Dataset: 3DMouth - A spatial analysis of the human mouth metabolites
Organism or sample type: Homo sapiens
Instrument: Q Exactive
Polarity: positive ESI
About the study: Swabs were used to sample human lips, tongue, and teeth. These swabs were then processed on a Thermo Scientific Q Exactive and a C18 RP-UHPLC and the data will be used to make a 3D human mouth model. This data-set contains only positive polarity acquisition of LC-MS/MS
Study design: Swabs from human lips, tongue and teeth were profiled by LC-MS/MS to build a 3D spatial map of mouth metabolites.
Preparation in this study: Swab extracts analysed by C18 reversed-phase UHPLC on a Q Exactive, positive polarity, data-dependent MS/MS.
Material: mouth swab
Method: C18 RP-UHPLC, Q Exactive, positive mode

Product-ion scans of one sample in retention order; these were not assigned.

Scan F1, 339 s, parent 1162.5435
-----
• 83.050 (7)
• 89.060 (2)
• 101.060 (2)
• 107.071 (3)
• 111.044 (18)
• 127.076 (5)
• 129.055 (5)
• 155.070 (100)
• 156.074 (8)
• 173.081 (27)
• 174.084 (2)
• 175.051 (2)
• 199.097 (4)
• 201.066 (2)
• 217.107 (32)
• 218.110 (3)
• 219.076 (37)
• 220.080 (4)
• 261.133 (7)
• 263.103 (3)
• 281.113 (4)
• 325.139 (3)
• 389.180 (5)
• 433.207 (13)
• 434.211 (3)
• 435.174 (3)
• 477.232 (2)
• 649.306 (6)
-----

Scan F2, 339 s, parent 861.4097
-----
• 83.050 (2)
• 89.061 (1)
• 103.077 (2)
• 111.045 (5)
• 114.093 (1)
• 123.093 (2)
• 129.056 (1)
• 149.071 (5)
• 155.070 (21)
• 156.076 (2)
• 158.120 (1)
• 173.081 (7)
• 193.097 (3)
• 217.107 (6)
• 218.114 (1)
• 219.077 (3)
• 231.115 (1)
• 233.132 (1)
• 259.107 (3)
• 261.138 (1)
• 270.275 (1)
• 270.315 (36)
• 271.319 (6)
• 281.117 (1)
• 365.170 (2)
• 389.189 (1)
• 433.206 (2)
• 861.408 (100)
-----

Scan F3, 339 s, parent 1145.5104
-----
• 83.050 (7)
• 89.060 (2)
• 101.060 (2)
• 107.071 (2)
• 111.044 (18)
• 113.060 (2)
• 127.075 (4)
• 129.055 (5)
• 155.070 (100)
• 156.074 (8)
• 173.081 (26)
• 175.050 (2)
• 199.097 (3)
• 201.066 (2)
• 217.107 (31)
• 218.110 (3)
• 219.076 (37)
• 220.080 (4)
• 261.133 (6)
• 263.102 (4)
• 281.113 (4)
• 325.139 (3)
• 389.180 (6)
• 433.207 (12)
• 434.210 (2)
• 435.175 (3)
• 649.306 (5)
• 650.308 (2)
-----

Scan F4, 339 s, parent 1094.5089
-----
• 83.050 (6)
• 107.072 (5)
• 111.044 (21)
• 129.055 (6)
• 149.071 (31)
• 155.070 (100)
• 156.074 (9)
• 173.081 (28)
• 175.050 (6)
• 175.087 (8)
• 193.097 (24)
• 213.102 (7)
• 217.107 (36)
• 219.076 (36)
• 231.113 (8)
• 241.097 (7)
• 259.108 (39)
• 260.111 (6)
• 261.133 (7)
• 281.113 (4)
• 303.134 (7)
• 323.113 (7)
• 347.160 (4)
• 365.171 (20)
• 389.181 (4)
• 433.206 (12)
• 581.271 (5)
• 1077.473 (5)
-----

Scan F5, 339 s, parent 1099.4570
-----
• 83.050 (3)
• 89.061 (1)
• 111.045 (7)
• 112.953 (1)
• 127.076 (1)
• 129.056 (2)
• 149.073 (1)
• 155.070 (52)
• 156.075 (1)
• 173.081 (16)
• 187.815 (1)
• 199.098 (1)
• 217.107 (17)
• 219.077 (14)
• 261.135 (2)
• 389.187 (5)
• 433.163 (1)
• 433.215 (6)
• 435.181 (1)
• 488.187 (1)
• 647.247 (1)
• 649.327 (1)
• 759.353 (1)
• 925.437 (1)
• 951.404 (1)
• 997.147 (1)
• 1097.423 (1)
• 1099.458 (100)
-----

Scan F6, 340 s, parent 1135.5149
-----
• 111.046 (1)
• 155.070 (4)
• 156.074 (1)
• 173.083 (1)
• 187.099 (1)
• 217.111 (1)
• 270.316 (3)
• 271.323 (1)
• 399.166 (1)
• 473.199 (1)
• 543.251 (1)
• 615.257 (1)
• 685.320 (1)
• 689.297 (1)
• 690.300 (1)
• 759.336 (1)
• 831.377 (1)
• 905.407 (1)
• 975.459 (1)
• 1135.514 (100)
-----

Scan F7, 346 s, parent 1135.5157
-----
• 90.926 (2)
• 98.995 (2)
• 102.005 (2)
• 103.077 (4)
• 111.045 (4)
• 119.840 (2)
• 149.072 (3)
• 155.071 (19)
• 217.109 (2)
• 270.316 (37)
• 271.322 (9)
• 290.743 (2)
• 433.213 (2)
• 543.242 (2)
• 784.376 (3)
• 1135.513 (100)
-----

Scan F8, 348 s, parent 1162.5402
-----
• 83.050 (7)
• 89.060 (2)
• 101.060 (2)
• 107.071 (3)
• 111.044 (18)
• 113.060 (2)
• 127.075 (4)
• 129.055 (4)
• 155.070 (100)
• 156.073 (8)
• 173.081 (27)
• 174.084 (2)
• 175.050 (2)
• 199.096 (3)
• 217.107 (31)
• 218.110 (3)
• 219.076 (40)
• 220.080 (4)
• 261.133 (7)
• 263.102 (4)
• 281.113 (5)
• 325.139 (5)
• 389.180 (5)
• 433.207 (13)
• 434.210 (3)
• 435.175 (4)
• 649.306 (6)
• 650.310 (2)
-----

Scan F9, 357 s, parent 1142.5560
-----
• 83.050 (6)
• 83.086 (1)
• 89.024 (1)
• 101.060 (2)
• 111.044 (15)
• 113.060 (2)
• 127.075 (4)
• 129.055 (5)
• 137.060 (2)
• 155.070 (100)
• 156.074 (8)
• 173.081 (24)
• 174.084 (1)
• 175.075 (1)
• 199.096 (3)
• 217.107 (24)
• 218.110 (2)
• 261.133 (5)
• 345.154 (2)
• 389.180 (5)
• 433.206 (7)
• 434.210 (1)
• 477.232 (1)
• 605.281 (2)
• 649.305 (3)
• 1081.504 (1)
• 1125.535 (1)
-----

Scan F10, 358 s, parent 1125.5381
-----
• 83.050 (7)
• 83.086 (1)
• 89.024 (1)
• 101.060 (2)
• 109.065 (1)
• 111.044 (16)
• 113.060 (2)
• 127.075 (5)
• 129.055 (5)
• 137.060 (2)
• 155.070 (100)
• 156.074 (8)
• 173.081 (23)
• 174.084 (2)
• 175.075 (1)
• 199.096 (3)
• 217.107 (20)
• 218.110 (2)
• 261.133 (4)
• 345.154 (2)
• 389.180 (4)
• 433.207 (5)
• 477.232 (1)
• 649.306 (2)
• 1081.511 (1)
-----

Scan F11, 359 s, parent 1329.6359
-----
• 83.050 (8)
• 101.060 (2)
• 111.044 (21)
• 113.060 (2)
• 115.076 (4)
• 127.075 (4)
• 129.055 (8)
• 143.070 (4)
• 155.070 (100)
• 156.074 (7)
• 161.081 (5)
• 173.081 (18)
• 187.096 (22)
• 188.100 (2)
• 199.096 (3)
• 217.107 (23)
• 218.110 (2)
• 249.133 (2)
• 261.133 (6)
• 389.180 (4)
• 403.196 (7)
• 433.206 (10)
• 434.210 (2)
• 477.232 (2)
• 619.295 (3)
• 649.306 (6)
• 650.311 (2)
• 865.406 (2)
-----

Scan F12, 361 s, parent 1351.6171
-----
• 111.045 (2)
• 148.856 (2)
• 155.070 (26)
• 156.075 (3)
• 173.082 (7)
• 187.097 (2)
• 188.100 (2)
• 217.108 (3)
• 270.315 (15)
• 271.321 (2)
• 473.202 (2)
• 543.243 (2)
• 544.667 (2)
• 685.310 (2)
• 1047.463 (3)
• 1147.350 (2)
• 1351.615 (100)
-----

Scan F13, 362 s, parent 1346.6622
-----
• 83.050 (8)
• 101.060 (2)
• 111.044 (21)
• 113.060 (2)
• 115.076 (5)
• 127.076 (4)
• 129.055 (8)
• 143.070 (5)
• 155.070 (100)
• 156.074 (7)
• 161.081 (6)
• 173.081 (18)
• 187.096 (23)
• 188.100 (2)
• 199.097 (2)
• 217.107 (24)
• 218.110 (2)
• 249.133 (3)
• 261.133 (5)
• 389.181 (4)
• 403.196 (8)
• 433.207 (12)
• 434.211 (2)
• 477.233 (2)
• 619.296 (3)
• 649.306 (7)
• 650.310 (2)
• 865.407 (2)
-----

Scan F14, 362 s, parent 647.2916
-----
• 83.050 (7)
• 83.086 (2)
• 89.024 (1)
• 89.060 (3)
• 101.060 (3)
• 103.076 (9)
• 111.044 (17)
• 112.048 (1)
• 113.060 (3)
• 127.076 (5)
• 129.055 (5)
• 137.060 (1)
• 147.102 (2)
• 149.071 (3)
• 155.070 (100)
• 156.074 (10)
• 173.081 (25)
• 174.084 (3)
• 193.097 (2)
• 199.096 (3)
• 208.102 (2)
• 217.107 (29)
• 218.110 (4)
• 219.076 (2)
• 261.133 (3)
• 389.181 (4)
• 433.206 (3)
• 605.281 (3)
-----

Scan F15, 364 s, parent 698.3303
-----
• 83.050 (11)
• 89.060 (8)
• 101.060 (9)
• 103.076 (16)
• 111.044 (32)
• 127.075 (5)
• 129.055 (10)
• 129.091 (4)
• 133.086 (4)
• 147.101 (3)
• 149.071 (6)
• 155.070 (100)
• 156.074 (11)
• 173.081 (39)
• 174.084 (4)
• 193.097 (4)
• 199.097 (4)
• 208.102 (6)
• 217.107 (39)
• 218.110 (7)
• 219.076 (14)
• 251.080 (5)
• 261.133 (7)
• 273.065 (4)
• 345.153 (4)
• 389.180 (7)
• 433.206 (11)
• 698.333 (44)
-----

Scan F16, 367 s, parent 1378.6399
-----
• 83.050 (7)
• 89.060 (2)
• 101.060 (2)
• 107.071 (2)
• 111.044 (17)
• 113.060 (2)
• 127.075 (5)
• 129.055 (5)
• 155.070 (100)
• 156.074 (7)
• 173.081 (25)
• 199.096 (3)
• 201.065 (2)
• 217.107 (29)
• 218.110 (3)
• 219.076 (34)
• 220.080 (3)
• 237.087 (2)
• 261.133 (7)
• 263.102 (3)
• 281.113 (4)
• 325.139 (5)
• 347.160 (2)
• 389.180 (5)
• 433.206 (10)
• 434.209 (2)
• 435.175 (4)
• 649.306 (4)
-----

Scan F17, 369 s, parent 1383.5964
-----
• 83.050 (3)
• 111.045 (9)
• 113.061 (1)
• 129.055 (2)
• 149.071 (2)
• 155.070 (40)
• 156.074 (12)
• 157.077 (2)
• 173.082 (12)
• 174.085 (2)
• 217.109 (10)
• 218.112 (3)
• 219.059 (2)
• 219.076 (12)
• 220.081 (3)
• 251.083 (2)
• 513.956 (2)
• 689.310 (2)
• 701.783 (3)
• 955.236 (2)
• 1042.988 (3)
• 1383.596 (100)
-----

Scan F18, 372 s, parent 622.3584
-----
• 83.050 (5)
• 85.065 (7)
• 89.060 (19)
• 103.076 (45)
• 104.079 (3)
• 111.044 (13)
• 123.081 (4)
• 127.076 (4)
• 129.055 (3)
• 129.091 (83)
• 130.094 (6)
• 133.086 (15)
• 147.047 (3)
• 147.102 (14)
• 155.070 (100)
• 156.074 (9)
• 173.081 (12)
• 217.107 (17)
• 219.077 (6)
• 253.164 (36)
• 254.168 (4)
• 285.009 (4)
• 345.191 (6)
• 397.212 (24)
• 398.215 (7)
• 433.206 (4)
• 561.291 (33)
• 562.294 (12)
-----

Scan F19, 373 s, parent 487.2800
-----
• 89.060 (2)
• 95.086 (2)
• 103.076 (7)
• 108.057 (1)
• 111.044 (2)
• 117.091 (2)
• 121.065 (2)
• 123.081 (100)
• 124.084 (10)
• 133.086 (1)
• 147.101 (1)
• 149.071 (2)
• 155.070 (5)
• 163.112 (2)
• 175.050 (12)
• 193.061 (58)
• 194.064 (6)
• 233.092 (2)
• 285.010 (1)
• 297.123 (14)
• 298.127 (3)
• 315.134 (25)
• 316.137 (6)
• 355.164 (2)
• 371.195 (1)
• 411.228 (30)
• 412.231 (10)
• 447.346 (3)
-----

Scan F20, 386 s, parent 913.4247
-----
• 83.050 (8)
• 87.045 (5)
• 89.060 (6)
• 101.060 (11)
• 103.076 (14)
• 111.044 (25)
• 115.075 (4)
• 123.092 (4)
• 127.075 (4)
• 129.055 (9)
• 129.091 (8)
• 133.086 (3)
• 147.102 (3)
• 149.071 (4)
• 155.070 (100)
• 156.074 (12)
• 173.081 (25)
• 187.096 (11)
• 217.107 (32)
• 218.111 (4)
• 219.076 (10)
• 261.133 (6)
• 389.181 (6)
• 433.207 (13)
• 434.209 (3)
• 561.248 (3)
• 649.308 (3)
• 913.429 (70)
-----

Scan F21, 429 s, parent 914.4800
-----
• 83.050 (5)
• 89.060 (9)
• 95.016 (4)
• 103.076 (95)
• 104.079 (4)
• 111.044 (15)
• 129.055 (4)
• 133.086 (6)
• 147.047 (6)
• 147.102 (19)
• 155.070 (57)
• 156.074 (5)
• 173.081 (15)
• 208.102 (4)
• 217.107 (14)
• 268.978 (5)
• 283.030 (19)
• 284.031 (5)
• 285.009 (21)
• 286.010 (6)
• 297.046 (100)
• 298.046 (27)
• 299.043 (8)
• 301.041 (5)
• 303.018 (5)
• 309.046 (5)
• 341.072 (4)
• 433.208 (4)
-----

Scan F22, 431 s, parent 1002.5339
-----
• 83.050 (4)
• 87.044 (4)
• 89.060 (11)
• 95.016 (5)
• 103.076 (100)
• 104.079 (5)
• 111.044 (12)
• 129.055 (4)
• 133.086 (6)
• 147.047 (7)
• 147.102 (22)
• 155.070 (43)
• 173.081 (12)
• 217.107 (12)
• 268.978 (8)
• 283.030 (26)
• 284.030 (6)
• 285.010 (29)
• 285.045 (5)
• 286.011 (7)
• 297.046 (98)
• 298.047 (26)
• 299.044 (7)
• 301.042 (6)
• 303.020 (6)
• 309.046 (6)
• 341.072 (5)
• 433.206 (5)
-----

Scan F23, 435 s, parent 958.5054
-----
• 83.050 (5)
• 87.045 (4)
• 89.060 (10)
• 95.016 (4)
• 103.076 (93)
• 104.079 (5)
• 111.044 (11)
• 129.055 (4)
• 133.086 (6)
• 147.047 (6)
• 147.102 (18)
• 155.070 (48)
• 173.081 (13)
• 217.107 (14)
• 268.978 (6)
• 283.030 (20)
• 284.031 (5)
• 285.009 (25)
• 285.045 (4)
• 286.010 (6)
• 297.046 (100)
• 298.046 (26)
• 299.044 (7)
• 301.041 (6)
• 303.019 (5)
• 309.046 (5)
• 341.072 (4)
• 433.206 (4)
-----

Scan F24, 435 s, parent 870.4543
-----
• 83.050 (4)
• 87.044 (4)
• 89.060 (12)
• 95.016 (4)
• 103.076 (92)
• 104.079 (5)
• 111.044 (10)
• 133.086 (6)
• 147.047 (5)
• 147.102 (18)
• 155.070 (42)
• 173.081 (12)
• 193.097 (3)
• 208.102 (4)
• 217.107 (12)
• 268.977 (5)
• 283.030 (22)
• 284.031 (4)
• 285.009 (20)
• 285.044 (3)
• 286.010 (6)
• 297.046 (100)
• 298.047 (29)
• 299.043 (8)
• 301.040 (4)
• 303.018 (4)
• 309.046 (5)
• 341.072 (5)
-----

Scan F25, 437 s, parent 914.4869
-----
• 83.050 (3)
• 87.044 (3)
• 89.060 (12)
• 95.016 (4)
• 103.076 (92)
• 104.079 (5)
• 111.044 (10)
• 133.068 (4)
• 133.086 (7)
• 147.047 (5)
• 147.102 (19)
• 155.070 (37)
• 173.081 (10)
• 217.107 (9)
• 268.978 (7)
• 283.030 (21)
• 284.030 (5)
• 285.009 (22)
• 285.045 (4)
• 286.010 (5)
• 297.046 (100)
• 298.046 (27)
• 299.043 (7)
• 301.041 (6)
• 303.020 (6)
• 309.046 (5)
• 341.072 (4)
• 447.348 (4)
-----

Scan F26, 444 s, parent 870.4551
-----
• 83.050 (7)
• 89.060 (13)
• 95.016 (5)
• 103.076 (99)
• 104.079 (5)
• 111.044 (21)
• 127.075 (5)
• 129.055 (7)
• 133.086 (7)
• 147.047 (7)
• 147.102 (22)
• 155.070 (100)
• 156.074 (9)
• 173.081 (23)
• 208.102 (7)
• 217.107 (28)
• 261.133 (7)
• 283.030 (17)
• 285.009 (20)
• 286.009 (4)
• 297.046 (94)
• 298.046 (26)
• 299.044 (6)
• 301.041 (6)
• 316.151 (7)
• 341.073 (5)
• 389.180 (8)
• 433.207 (11)
-----

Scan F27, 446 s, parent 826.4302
-----
• 83.050 (3)
• 87.044 (3)
• 89.060 (12)
• 95.016 (5)
• 103.076 (100)
• 104.079 (6)
• 111.044 (8)
• 133.086 (7)
• 147.047 (6)
• 147.102 (18)
• 149.071 (3)
• 155.070 (34)
• 173.081 (10)
• 193.097 (3)
• 217.107 (11)
• 219.076 (4)
• 268.977 (4)
• 283.030 (17)
• 284.030 (4)
• 285.009 (14)
• 285.045 (4)
• 286.009 (4)
• 297.046 (90)
• 298.046 (26)
• 299.043 (8)
• 301.041 (4)
• 309.045 (3)
• 341.072 (5)
-----

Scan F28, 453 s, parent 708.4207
-----
• 87.045 (4)
• 89.060 (10)
• 91.058 (4)
• 95.016 (3)
• 103.076 (100)
• 104.079 (5)
• 115.076 (4)
• 117.091 (3)
• 133.086 (5)
• 147.047 (11)
• 147.102 (24)
• 148.105 (2)
• 155.070 (2)
• 159.102 (4)
• 167.055 (2)
• 181.071 (3)
• 191.073 (5)
• 193.071 (2)
• 195.051 (2)
• 207.087 (5)
• 221.084 (6)
• 235.099 (2)
• 239.095 (28)
• 240.096 (6)
• 241.092 (2)
• 251.113 (4)
• 263.112 (3)
• 708.421 (6)
-----

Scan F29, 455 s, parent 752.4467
-----
• 87.045 (5)
• 89.060 (14)
• 91.058 (4)
• 95.016 (4)
• 103.076 (100)
• 104.079 (5)
• 115.076 (5)
• 117.091 (4)
• 133.086 (8)
• 147.047 (11)
• 147.102 (28)
• 148.105 (2)
• 155.070 (4)
• 159.102 (4)
• 167.055 (2)
• 181.071 (3)
• 191.073 (5)
• 207.087 (5)
• 221.084 (6)
• 235.099 (2)
• 239.095 (28)
• 240.096 (6)
• 251.112 (4)
• 263.112 (3)
• 299.062 (7)
• 300.062 (4)
• 301.060 (2)
• 752.447 (7)
-----

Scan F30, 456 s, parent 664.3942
-----
• 87.045 (3)
• 89.060 (8)
• 91.058 (3)
• 95.016 (3)
• 103.076 (100)
• 104.079 (5)
• 115.076 (4)
• 117.091 (2)
• 133.086 (5)
• 147.047 (11)
• 147.102 (24)
• 155.070 (4)
• 159.102 (4)
• 167.055 (2)
• 181.071 (4)
• 191.073 (5)
• 193.071 (2)
• 195.050 (2)
• 207.087 (7)
• 221.084 (5)
• 235.099 (3)
• 239.095 (24)
• 240.096 (5)
• 241.092 (2)
• 251.113 (5)
• 263.112 (3)
• 295.139 (2)
• 664.395 (7)
-----

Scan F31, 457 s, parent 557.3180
-----
• 77.006 (2)
• 87.045 (5)
• 89.060 (9)
• 91.058 (3)
• 95.016 (9)
• 103.076 (100)
• 104.079 (6)
• 115.076 (3)
• 117.091 (3)
• 121.032 (2)
• 133.086 (4)
• 145.070 (2)
• 147.047 (17)
• 147.102 (13)
• 149.073 (2)
• 155.072 (3)
• 159.102 (2)
• 163.060 (3)
• 165.058 (3)
• 167.055 (4)
• 169.035 (4)
• 181.071 (8)
• 191.076 (4)
• 193.072 (2)
• 193.100 (2)
• 207.087 (5)
• 251.113 (2)
• 447.349 (2)
-----

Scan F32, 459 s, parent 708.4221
-----
• 87.045 (4)
• 89.060 (12)
• 91.058 (4)
• 95.016 (4)
• 103.076 (100)
• 104.079 (6)
• 115.076 (4)
• 117.091 (3)
• 133.086 (7)
• 147.047 (11)
• 147.102 (25)
• 148.105 (2)
• 155.070 (3)
• 159.102 (4)
• 167.055 (2)
• 181.071 (3)
• 191.073 (5)
• 207.087 (5)
• 221.084 (5)
• 235.099 (3)
• 239.095 (26)
• 240.096 (6)
• 251.113 (4)
• 263.112 (2)
• 299.062 (8)
• 300.062 (7)
• 301.059 (5)
• 708.421 (7)
-----

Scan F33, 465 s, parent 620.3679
-----
• 87.045 (2)
• 89.060 (7)
• 91.058 (3)
• 95.016 (3)
• 103.076 (100)
• 104.079 (6)
• 115.076 (4)
• 117.091 (2)
• 133.086 (4)
• 147.047 (10)
• 147.102 (28)
• 148.105 (2)
• 159.102 (4)
• 163.060 (2)
• 167.056 (2)
• 181.071 (6)
• 191.073 (5)
• 193.071 (2)
• 195.051 (2)
• 207.087 (10)
• 221.084 (5)
• 235.100 (3)
• 239.095 (22)
• 240.096 (5)
• 251.113 (9)
• 252.115 (2)
• 263.112 (4)
• 620.367 (7)
-----

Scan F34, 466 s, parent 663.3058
-----
• 87.045 (3)
• 89.060 (15)
• 91.058 (4)
• 95.016 (3)
• 103.076 (65)
• 104.079 (3)
• 117.091 (2)
• 133.086 (8)
• 147.047 (6)
• 147.102 (16)
• 149.071 (2)
• 155.070 (3)
• 177.112 (2)
• 191.073 (2)
• 221.084 (4)
• 239.095 (22)
• 240.096 (2)
• 251.113 (2)
• 281.051 (7)
• 282.052 (2)
• 283.029 (6)
• 284.031 (2)
• 299.062 (100)
• 300.062 (29)
• 301.059 (10)
• 309.279 (3)
• 447.347 (2)
• 663.313 (2)
-----

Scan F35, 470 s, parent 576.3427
-----
• 87.045 (4)
• 89.060 (13)
• 91.058 (4)
• 95.016 (2)
• 103.076 (100)
• 104.079 (5)
• 115.076 (3)
• 133.086 (8)
• 147.047 (4)
• 147.102 (26)
• 159.102 (3)
• 163.060 (3)
• 167.055 (2)
• 181.071 (8)
• 191.073 (3)
• 193.071 (2)
• 207.087 (14)
• 208.088 (3)
• 221.084 (3)
• 239.095 (17)
• 240.096 (4)
• 251.113 (10)
• 263.113 (3)
• 299.061 (4)
• 300.062 (2)
• 309.279 (14)
• 310.282 (3)
• 576.340 (4)
-----

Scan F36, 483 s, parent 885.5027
-----
• 87.045 (3)
• 89.060 (7)
• 95.016 (4)
• 95.086 (2)
• 103.076 (100)
• 104.079 (6)
• 111.044 (2)
• 115.076 (2)
• 117.091 (2)
• 133.086 (4)
• 147.047 (5)
• 147.102 (25)
• 148.105 (3)
• 155.070 (9)
• 163.061 (2)
• 167.055 (2)
• 173.081 (2)
• 181.071 (5)
• 207.087 (7)
• 217.107 (3)
• 219.075 (2)
• 225.043 (6)
• 227.023 (2)
• 251.112 (4)
• 307.263 (7)
• 308.268 (3)
• 309.277 (2)
• 885.508 (16)
-----

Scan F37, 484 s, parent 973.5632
-----
• 87.046 (4)
• 89.060 (12)
• 91.058 (5)
• 95.016 (6)
• 103.076 (100)
• 104.079 (5)
• 111.044 (5)
• 117.093 (4)
• 133.086 (6)
• 147.047 (8)
• 147.102 (23)
• 149.072 (2)
• 155.070 (22)
• 169.036 (2)
• 173.081 (5)
• 191.076 (3)
• 217.107 (6)
• 219.080 (3)
• 225.043 (9)
• 227.025 (3)
• 299.066 (4)
• 309.284 (3)
• 311.103 (4)
• 447.354 (3)
• 543.254 (3)
• 561.253 (6)
• 562.262 (2)
• 973.561 (84)
-----

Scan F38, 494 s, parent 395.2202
-----
• 116.973 (33)
• 116.986 (22)
• 131.000 (16)
• 145.016 (19)
• 158.995 (27)
• 170.995 (14)
• 173.011 (54)
• 174.992 (69)
• 175.008 (15)
• 176.988 (17)
• 177.008 (41)
• 181.055 (14)
• 185.011 (19)
• 187.029 (21)
• 189.006 (79)
• 191.004 (20)
• 191.024 (19)
• 199.026 (16)
• 203.021 (28)
• 209.087 (16)
• 313.167 (26)
• 331.178 (100)
• 332.181 (25)
• 333.173 (29)
• 349.188 (81)
• 350.191 (18)
• 351.184 (23)
• 367.199 (26)
-----

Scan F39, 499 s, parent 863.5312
-----
• 89.060 (15)
• 95.016 (7)
• 103.076 (100)
• 104.079 (7)
• 111.044 (16)
• 133.086 (7)
• 147.047 (8)
• 147.102 (20)
• 149.071 (27)
• 155.070 (71)
• 156.074 (6)
• 173.081 (32)
• 175.051 (7)
• 193.097 (19)
• 213.102 (5)
• 217.107 (26)
• 241.098 (6)
• 259.108 (23)
• 270.315 (24)
• 309.279 (27)
• 365.171 (50)
• 366.174 (9)
• 413.316 (19)
• 433.202 (7)
• 451.252 (6)
• 457.343 (12)
• 581.271 (11)
• 629.417 (8)
-----

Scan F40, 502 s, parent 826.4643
-----
• 87.045 (5)
• 89.060 (12)
• 91.058 (5)
• 95.016 (4)
• 103.076 (100)
• 104.079 (5)
• 115.076 (4)
• 117.091 (4)
• 133.086 (6)
• 147.047 (10)
• 147.101 (25)
• 155.070 (2)
• 159.102 (3)
• 167.055 (2)
• 191.073 (4)
• 195.050 (3)
• 207.087 (2)
• 225.043 (31)
• 226.043 (6)
• 227.022 (5)
• 237.079 (5)
• 249.079 (3)
• 255.090 (2)
• 295.104 (3)
• 309.278 (5)
• 313.113 (3)
• 447.346 (2)
• 826.464 (4)
-----

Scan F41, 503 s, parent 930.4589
-----
• 87.045 (4)
• 89.060 (17)
• 91.058 (44)
• 93.037 (2)
• 95.016 (3)
• 103.076 (83)
• 104.079 (4)
• 117.091 (4)
• 133.086 (11)
• 147.047 (3)
• 147.102 (22)
• 155.070 (5)
• 177.112 (3)
• 268.978 (8)
• 269.978 (2)
• 285.010 (51)
• 286.010 (11)
• 287.008 (4)
• 303.020 (8)
• 304.019 (2)
• 309.279 (4)
• 355.070 (100)
• 356.070 (35)
• 357.068 (11)
• 373.081 (16)
• 374.081 (6)
• 447.347 (2)
• 930.456 (3)
-----

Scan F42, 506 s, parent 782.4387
-----
• 87.045 (4)
• 89.060 (9)
• 91.058 (5)
• 95.016 (4)
• 103.076 (100)
• 104.079 (5)
• 115.076 (4)
• 117.091 (3)
• 133.086 (5)
• 147.047 (11)
• 147.101 (23)
• 159.102 (3)
• 181.071 (2)
• 191.073 (4)
• 195.050 (3)
• 207.087 (2)
• 225.043 (28)
• 226.043 (5)
• 227.022 (5)
• 237.079 (6)
• 249.079 (3)
• 251.113 (2)
• 255.089 (3)
• 295.104 (2)
• 309.279 (3)
• 313.113 (3)
• 447.347 (2)
• 782.437 (5)
-----

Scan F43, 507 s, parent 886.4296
-----
• 87.045 (4)
• 89.060 (16)
• 91.058 (46)
• 92.057 (2)
• 95.016 (3)
• 103.076 (83)
• 104.079 (4)
• 117.091 (3)
• 133.086 (10)
• 147.047 (4)
• 147.102 (22)
• 155.070 (4)
• 177.112 (2)
• 268.978 (10)
• 269.977 (2)
• 285.009 (54)
• 286.010 (13)
• 287.009 (4)
• 303.020 (8)
• 309.279 (20)
• 310.282 (4)
• 355.070 (100)
• 356.070 (35)
• 357.068 (12)
• 373.080 (15)
• 374.080 (6)
• 447.347 (3)
• 886.431 (4)
-----

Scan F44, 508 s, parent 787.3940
-----
• 87.045 (2)
• 89.060 (6)
• 91.058 (1)
• 95.016 (2)
• 103.076 (37)
• 104.079 (2)
• 111.044 (2)
• 115.076 (1)
• 117.091 (1)
• 133.086 (3)
• 147.047 (2)
• 147.102 (7)
• 148.105 (1)
• 149.071 (1)
• 155.070 (5)
• 173.081 (2)
• 184.073 (2)
• 191.074 (1)
• 193.098 (1)
• 217.106 (2)
• 219.075 (1)
• 225.043 (2)
• 227.041 (1)
• 299.062 (1)
• 309.279 (2)
• 344.977 (1)
• 447.351 (1)
• 787.394 (100)
-----

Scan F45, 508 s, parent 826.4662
-----
• 87.045 (5)
• 89.060 (13)
• 91.058 (8)
• 95.016 (4)
• 103.076 (100)
• 104.079 (5)
• 115.076 (4)
• 117.091 (4)
• 133.086 (7)
• 147.047 (9)
• 147.102 (26)
• 159.101 (4)
• 191.073 (4)
• 193.097 (3)
• 195.050 (2)
• 207.087 (2)
• 225.043 (28)
• 226.043 (5)
• 227.022 (4)
• 237.079 (5)
• 249.079 (3)
• 255.090 (3)
• 285.009 (2)
• 295.103 (3)
• 309.278 (11)
• 313.114 (3)
• 355.070 (4)
• 826.465 (4)
-----

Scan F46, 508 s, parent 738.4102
-----
• 87.045 (4)
• 89.060 (8)
• 91.058 (5)
• 95.016 (4)
• 103.076 (100)
• 104.079 (5)
• 115.076 (4)
• 117.091 (2)
• 133.086 (5)
• 147.047 (11)
• 147.102 (22)
• 159.102 (3)
• 181.071 (2)
• 191.073 (3)
• 195.050 (3)
• 207.087 (3)
• 225.043 (25)
• 226.043 (5)
• 227.022 (4)
• 235.099 (2)
• 237.079 (8)
• 249.079 (3)
• 251.112 (2)
• 255.089 (3)
• 295.103 (2)
• 309.278 (3)
• 313.113 (2)
• 738.412 (5)
-----

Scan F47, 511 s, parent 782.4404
-----
• 87.045 (4)
• 89.060 (10)
• 91.058 (8)
• 95.016 (4)
• 103.076 (100)
• 104.079 (5)
• 115.076 (4)
• 117.091 (3)
• 133.086 (6)
• 147.047 (10)
• 147.102 (24)
• 159.101 (3)
• 191.073 (4)
• 195.050 (3)
• 207.087 (3)
• 225.043 (27)
• 226.043 (5)
• 227.022 (5)
• 237.079 (6)
• 249.079 (3)
• 251.112 (2)
• 255.090 (3)
• 285.010 (3)
• 295.104 (3)
• 309.278 (5)
• 313.114 (2)
• 355.070 (3)
• 782.439 (4)
-----

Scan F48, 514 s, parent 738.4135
-----
• 87.045 (3)
• 89.060 (8)
• 91.058 (6)
• 95.016 (3)
• 103.076 (100)
• 104.079 (5)
• 115.076 (4)
• 117.091 (3)
• 133.086 (5)
• 147.047 (12)
• 147.102 (23)
• 159.102 (4)
• 191.073 (4)
• 195.050 (3)
• 207.086 (3)
• 225.043 (24)
• 226.047 (5)
• 227.025 (4)
• 237.079 (8)
• 249.079 (3)
• 251.112 (2)
• 255.090 (4)
• 295.108 (2)
• 309.279 (2)
• 313.113 (2)
• 355.070 (3)
• 356.071 (2)
• 738.411 (5)
-----

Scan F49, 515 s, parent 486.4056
-----
• 75.100 (30)
• 81.071 (1)
• 83.087 (1)
• 89.060 (2)
• 95.016 (2)
• 95.087 (1)
• 97.102 (1)
• 100.076 (17)
• 101.081 (1)
• 103.076 (7)
• 133.087 (1)
• 147.049 (3)
• 147.103 (1)
• 149.071 (3)
• 175.053 (2)
• 225.047 (1)
• 307.263 (4)
• 369.334 (1)
• 387.307 (1)
• 395.310 (1)
• 405.319 (1)
• 413.316 (4)
• 414.326 (1)
• 486.405 (100)
-----

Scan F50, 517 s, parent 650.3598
-----
• 87.045 (2)
• 89.060 (5)
• 91.058 (4)
• 95.016 (2)
• 103.076 (100)
• 104.079 (5)
• 115.076 (3)
• 133.086 (3)
• 147.047 (4)
• 147.101 (27)
• 148.105 (2)
• 159.102 (3)
• 181.071 (4)
• 191.073 (3)
• 195.050 (2)
• 207.087 (7)
• 225.043 (18)
• 226.043 (4)
• 227.022 (3)
• 237.079 (13)
• 238.080 (3)
• 249.079 (3)
• 251.113 (4)
• 255.090 (6)
• 281.105 (5)
• 281.247 (2)
• 309.278 (3)
• 650.360 (3)
-----

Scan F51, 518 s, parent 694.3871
-----
• 87.045 (3)
• 89.060 (6)
• 91.058 (6)
• 95.016 (3)
• 103.076 (100)
• 104.079 (5)
• 115.076 (3)
• 133.086 (3)
• 147.047 (11)
• 147.101 (26)
• 159.101 (4)
• 181.071 (4)
• 191.073 (5)
• 195.050 (3)
• 207.087 (5)
• 225.043 (23)
• 226.043 (4)
• 227.022 (4)
• 237.079 (11)
• 238.079 (2)
• 249.079 (3)
• 251.113 (4)
• 255.090 (5)
• 281.105 (4)
• 295.104 (2)
• 309.278 (3)
• 313.114 (2)
• 694.386 (4)
-----
